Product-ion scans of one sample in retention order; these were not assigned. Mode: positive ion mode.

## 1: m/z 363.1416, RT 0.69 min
strong (>30%): 260.105 278.115 304.094
medium (5-30%): 86.035 113.071 203.052 205.069 232.110 239.044 279.117 305.101
weak (<5%): 111.056 174.059 176.071 183.013 183.102 202.044 219.080 237.030 304.044 306.099

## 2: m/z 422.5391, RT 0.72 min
strong (>30%): 131.002 149.012 167.024 261.136
medium (5-30%): 98.976 127.037 189.074 202.065 205.070 233.028 241.111 243.049 255.019 321.089

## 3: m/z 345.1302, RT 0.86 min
strong (>30%): 185.116 302.126 345.133
medium (5-30%): 132.046 134.061 150.055 151.061 152.060 183.100 187.095 194.067 195.070 231.076 232.107 242.094 257.101 259.118 260.108 284.114 327.120 328.129
weak (<5%): 133.047 149.013 164.987 177.010 202.097 216.115 277.131

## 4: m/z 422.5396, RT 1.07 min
strong (>30%): 131.002 149.013 167.024
medium (5-30%): 58.963 98.977 112.993 116.987 119.000 132.006 177.011 221.030 254.106 257.035 274.936 290.924 307.992 331.955 336.946 351.966 373.968 393.974 395.962 413.976

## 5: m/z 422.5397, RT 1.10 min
strong (>30%): 131.002 149.012 167.022
medium (5-30%): 98.976 100.991 112.992 119.002 134.994 169.019 170.998 221.028 234.995 239.034 290.920 295.062 297.994 329.963 373.969 377.011 393.970 413.980

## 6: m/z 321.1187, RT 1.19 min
strong (>30%): 148.990 164.985
medium (5-30%): 116.964 128.961 131.000 134.974 145.087 146.974 149.011 150.970 154.985 159.012 161.028 162.989 172.030 174.983 177.020 182.995 187.006 198.047 203.002 205.017 206.997 207.051 221.012 229.016 246.990 261.041

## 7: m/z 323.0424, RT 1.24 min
strong (>30%): 148.989 164.984
medium (5-30%): 113.025 116.962 134.974 146.973 149.013 159.012 162.991 177.021 187.003 205.017 206.995 219.031 261.041
weak (<5%): 98.974 132.960 150.971 158.973 162.965 163.041 191.027 198.050 203.001 203.029 229.021 231.029 263.045

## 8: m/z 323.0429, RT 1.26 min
strong (>30%): 148.991 164.985
medium (5-30%): 131.002 134.974 146.975 159.011 162.970 162.993 166.985 174.983 177.020 182.995 198.048 205.017 206.995 261.043
weak (<5%): 113.025 145.088 149.014 150.971 158.975 163.040 165.987 176.985 187.003 203.035 219.021 231.030

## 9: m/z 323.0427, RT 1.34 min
strong (>30%): 164.985
medium (5-30%): 116.965 116.987 131.001 134.975 146.976 148.989 149.011 150.970 161.031 162.993 163.037 165.988 176.984 177.020 182.994 187.008 205.014 206.996 229.017 261.042
weak (<5%): 132.960 154.980 167.023 186.035 199.009 230.024 263.026

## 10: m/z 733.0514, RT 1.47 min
strong (>30%): 149.012 377.020 622.030 644.012
medium (5-30%): 131.000 147.045 167.023 171.014 386.024 602.007 623.036 697.990 730.160

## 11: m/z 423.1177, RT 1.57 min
strong (>30%): 203.024 221.034 277.060
medium (5-30%): 131.002 149.013 185.012 222.037 239.045 249.028 278.064 331.070
weak (<5%): 167.022 174.992 193.002 204.027 267.039 295.071 349.080

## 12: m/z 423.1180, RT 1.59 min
strong (>30%): 203.024 221.034 277.060
medium (5-30%): 149.012 185.013 222.038 239.044 249.029 278.063 331.071
weak (<5%): 131.002 167.023 174.993 193.003 204.027 267.038 295.070

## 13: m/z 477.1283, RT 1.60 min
strong (>30%): 203.023 221.034 331.071
medium (5-30%): 185.012 222.038 239.045 329.032 349.081
weak (<5%): 174.991 193.004 204.027 303.039 332.072 350.084

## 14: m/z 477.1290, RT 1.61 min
strong (>30%): 203.023 221.034 331.071
medium (5-30%): 185.013 222.037 239.045 349.081
weak (<5%): 164.986 174.992 193.004 204.027 303.041 329.034 332.074

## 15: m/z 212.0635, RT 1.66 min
strong (>30%): 93.020 101.023 106.010 110.975 115.014 121.018 128.986 134.024 146.998 147.012 156.017 156.982 174.992 193.003 203.023
medium (5-30%): 84.014 97.006 99.022 103.006 112.009 120.026 129.055 131.002 133.015 149.011 165.008 167.022 185.012

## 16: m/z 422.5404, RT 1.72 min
strong (>30%): 131.002 149.012 167.022 203.022 221.033 277.060
medium (5-30%): 98.977 112.992 185.013 222.039 239.044 278.066 331.069 393.972 411.991
weak (<5%): 58.962 116.986 119.001 134.996 193.009 245.031 267.043 395.963 413.979

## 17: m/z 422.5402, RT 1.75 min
strong (>30%): 131.001 149.012 167.023 203.022 221.033 277.060
medium (5-30%): 58.962 98.977 100.988 112.992 119.003 177.045 185.012 223.047 227.077 239.045 249.071 331.947 373.968 393.971 415.982

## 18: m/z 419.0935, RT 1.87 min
strong (>30%): 131.002 149.012 167.025 221.032 249.072 277.060 295.059 413.976
medium (5-30%): 98.975 203.021 231.017 239.040 239.062 323.059 393.973

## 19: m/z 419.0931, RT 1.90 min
strong (>30%): 131.002 149.012 167.024 221.034 249.073 295.060
medium (5-30%): 203.022 223.051 227.077 239.044 249.031 269.079 277.060 323.053 393.969 415.976

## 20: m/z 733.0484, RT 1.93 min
strong (>30%): 149.013 377.018 622.029 644.017
medium (5-30%): 131.001 163.039 167.023 169.053 376.733 386.028 397.038 481.156 497.132 601.951 602.022 621.954 623.029 641.007 712.159 730.166 731.176

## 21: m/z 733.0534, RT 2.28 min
strong (>30%): 131.002 149.014 377.018 622.030 644.008 730.165
medium (5-30%): 115.039 163.038 167.024 217.078 377.084 378.089 386.026 602.016 623.028 624.046 645.018 729.177 731.174

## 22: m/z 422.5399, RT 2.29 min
strong (>30%): 131.002 149.013 167.024
medium (5-30%): 98.976 100.990 112.992 116.984 119.003 131.107 163.042 168.028 203.023 221.032 231.018 239.045 250.049 277.060 295.065 296.067 308.998 332.938 377.017 393.971 413.981 415.979

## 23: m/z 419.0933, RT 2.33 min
strong (>30%): 131.002 149.012 167.025 269.083 295.059
medium (5-30%): 98.977 152.984 163.038 167.003 170.998 171.039 187.040 189.006 203.022 221.041 231.019 249.029 251.071 267.039 269.940 270.085 277.059 296.061 313.073 317.082 345.049 364.064 382.071

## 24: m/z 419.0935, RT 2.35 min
strong (>30%): 131.001 149.012 167.023 231.016 269.082 295.062
medium (5-30%): 187.033 189.008 194.032 203.025 221.032 223.078 249.026 251.072 252.074 277.053 296.064 313.073 317.055 317.083 327.039 345.048 382.076 413.974

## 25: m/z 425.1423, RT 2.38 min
strong (>30%): 131.003 149.012 425.142
medium (5-30%): 98.974 112.991 137.008 150.018 158.996 161.058 167.021 179.102 197.121 203.026 204.975 207.016 212.917 221.038 233.048 235.058 239.046 295.062 331.952 393.970 415.958
weak (<5%): 414.971

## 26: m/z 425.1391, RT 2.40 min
strong (>30%): 131.002 149.012 167.023 425.144
medium (5-30%): 58.963 98.976 119.003 119.084 132.003 147.045 165.090 179.108 183.101 185.014 189.128 197.117 203.028 207.136 221.035 223.048 231.020 235.059 247.934 277.059 331.947 393.975 413.977 415.973

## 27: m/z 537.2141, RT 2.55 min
strong (>30%): 537.215
medium (5-30%): 163.040 193.125 207.139 209.155 303.077 405.173
weak (<5%): 121.099 129.056 133.103 139.116 147.046 151.111 153.091 163.113 167.141 191.035 191.142 194.126 221.069 223.134 225.148 233.072 243.160 284.102 321.088 328.080 406.177

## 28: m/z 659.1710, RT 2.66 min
strong (>30%): 318.077
medium (5-30%): 158.059 259.071 290.084 292.060 294.078 319.080 320.090 335.102 345.083 346.071 347.075 363.099 381.107 403.096 449.097 467.107 480.132
weak (<5%): 261.088 364.083 382.106 405.177 421.097 431.089 450.103 468.118

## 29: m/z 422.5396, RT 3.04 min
strong (>30%): 131.001 149.012 167.024
medium (5-30%): 98.975 112.992 123.081 135.119 175.039 221.034 231.022 249.029 296.060 393.969 420.189

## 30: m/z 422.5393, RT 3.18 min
strong (>30%): 131.002 149.012 167.023
medium (5-30%): 98.976 116.987 123.117 125.993 161.096 163.040 165.089 185.013 202.109 207.104 212.071 216.124 221.037 230.082 249.099 269.040 277.054 291.041 318.991 323.057 324.070 339.099 393.969 413.974

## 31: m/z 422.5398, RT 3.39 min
strong (>30%): 131.002 149.013 167.022 202.107
medium (5-30%): 98.976 105.069 112.990 123.118 145.102 150.015 169.086 181.122 221.038 247.933 351.961 373.960 393.971 413.977 420.191

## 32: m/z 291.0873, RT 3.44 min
strong (>30%): 123.044
medium (5-30%): 81.069 99.045 102.090 121.101 123.116 124.047 124.120 143.095 145.050 146.976 169.051 188.090 189.009 202.053 202.106 216.123 237.029
weak (<5%): 109.102 177.014 203.113 289.061

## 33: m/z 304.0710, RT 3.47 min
strong (>30%): 107.048 145.051 153.018 165.020 225.007 229.050 243.015
medium (5-30%): 116.987 123.117 137.028 146.996 167.022 189.008 198.972 201.060 206.998 219.018 240.012 255.028 257.043 285.042

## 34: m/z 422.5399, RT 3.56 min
strong (>30%): 131.001 149.013 167.023
medium (5-30%): 98.976 112.992 119.002 143.094 158.996 159.066 185.033 202.108 215.119 216.122 221.032 237.029 263.096 297.989 346.152 393.975

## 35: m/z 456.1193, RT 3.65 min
strong (>30%): 331.051 349.060
medium (5-30%): 97.028 107.048 169.049 238.049 243.016 247.055 275.092 297.075 313.039 314.043 332.053 350.061
weak (<5%): 85.030 127.039 145.051 149.060 201.007 245.049 261.027 263.055 353.057 354.061 373.062

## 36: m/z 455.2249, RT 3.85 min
strong (>30%): 291.157
medium (5-30%): 140.989 149.014 167.025 203.054 261.113 292.161 293.171 453.218
weak (<5%): 98.976 131.003 158.999 185.014 237.031 263.047 453.174

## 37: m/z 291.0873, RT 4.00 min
strong (>30%): 123.044
medium (5-30%): 124.048 153.019 163.041 169.050
weak (<5%): 135.042 149.012 151.039 202.109

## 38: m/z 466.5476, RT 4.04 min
strong (>30%): 98.976 128.989 131.002 149.010 163.036 167.023 189.010 197.036 203.024 203.111 219.018 221.034

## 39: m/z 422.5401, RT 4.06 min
strong (>30%): 131.002 149.012 167.024
medium (5-30%): 98.977 119.002 203.020 221.035 277.060 289.942 331.957 377.012 393.970 413.973 415.976
weak (<5%): 58.963 86.975 112.992 116.979 172.027 185.009 185.034 205.072 228.985 239.046 269.934 290.929 352.954

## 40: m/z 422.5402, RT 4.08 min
strong (>30%): 131.002 149.012 167.023
medium (5-30%): 98.977 112.993 116.986 123.117 150.015 202.110 203.023 221.036 239.042 277.062 289.947 331.958 351.958 391.972 393.972 413.976 415.975
weak (<5%): 86.976 119.002 175.103 311.952 333.944

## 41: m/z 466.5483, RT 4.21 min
strong (>30%): 98.975 116.986 123.117 128.987 131.001 132.004 149.013 163.038 167.026 170.998 189.006 191.022 201.014 207.019

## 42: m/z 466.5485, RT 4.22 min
strong (>30%): 98.976 116.986 131.000 149.014 167.022 189.007 237.029
medium (5-30%): 169.020 177.006

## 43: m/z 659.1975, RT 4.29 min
strong (>30%): 107.050 275.092
medium (5-30%): 127.040 149.061 169.050 205.050 276.095
weak (<5%): 108.052 223.063 301.103 317.098 341.101 353.096 401.126

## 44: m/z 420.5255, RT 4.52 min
strong (>30%): 131.001 149.013 167.023
medium (5-30%): 98.976 112.992 221.036 223.051 239.044 277.061 277.132 289.942 290.928 331.956 393.971 413.975
weak (<5%): 119.001 125.991 134.999 150.017 153.008 203.024 237.033 259.125 307.995 351.962 415.971

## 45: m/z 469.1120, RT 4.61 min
strong (>30%): 98.976 110.975 116.987 128.985 131.003 149.013 165.010 167.024 189.007 191.024 201.011 219.023 469.108
medium (5-30%): 134.997 146.997 159.004 170.999 182.997 207.018 221.037 239.046 245.040 247.055 393.973

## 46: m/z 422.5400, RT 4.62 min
strong (>30%): 131.002 149.013 167.022
medium (5-30%): 98.976 112.991 134.998 221.033 239.042 277.061 287.950 331.951 351.958 393.973 413.978 415.971
weak (<5%): 116.986 119.001 150.015 151.013 203.024 248.922 289.946 291.941 297.989 353.953 371.970

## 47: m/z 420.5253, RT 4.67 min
strong (>30%): 131.002 149.012 167.023
medium (5-30%): 98.976 100.991 119.003 203.023 221.034 223.048 239.047 277.065 331.955 373.972 393.968 413.977 415.980
weak (<5%): 112.992 150.015 168.028 174.994 289.950 290.927 308.990 349.965 377.018

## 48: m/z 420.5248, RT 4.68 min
strong (>30%): 131.002 149.013 167.023
medium (5-30%): 98.975 100.993 112.991 116.985 150.017 203.025 221.034 239.044 277.059 351.963 393.966 415.973
weak (<5%): 119.003 119.051 169.020 267.040 269.935 274.934 290.927 327.999 331.954 373.969 395.968 413.974

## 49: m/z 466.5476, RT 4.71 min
strong (>30%): 98.975 110.976 116.985 131.004 149.016 158.996 161.011 170.998 177.008 189.007 221.033 239.045
medium (5-30%): 128.983 143.002 167.022 179.025 191.028 219.017 277.059 393.974

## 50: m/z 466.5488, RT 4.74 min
strong (>30%): 98.976 116.988 128.987 131.002 134.994 146.997 149.013 152.986 158.996 167.023 189.004 191.022 202.110 221.035 239.043
medium (5-30%): 142.995 219.022

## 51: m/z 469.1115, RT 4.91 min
strong (>30%): 98.976 110.976 116.985 131.002 134.997 149.013 170.996 177.006 179.023 189.005 209.035 219.020 221.032 239.042 257.053 259.052 377.023 393.968 469.113
medium (5-30%): 146.997 156.037 159.002 161.015

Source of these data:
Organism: Malus domestica
Instrument: maXis
Preparation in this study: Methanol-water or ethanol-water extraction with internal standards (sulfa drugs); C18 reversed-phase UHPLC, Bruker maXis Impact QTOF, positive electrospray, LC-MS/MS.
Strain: Fuji
Extract: ethanol-water (9:1)
Method: maXis Impact HD, C18, positive
Material: apple cider
Keywords: apple cider
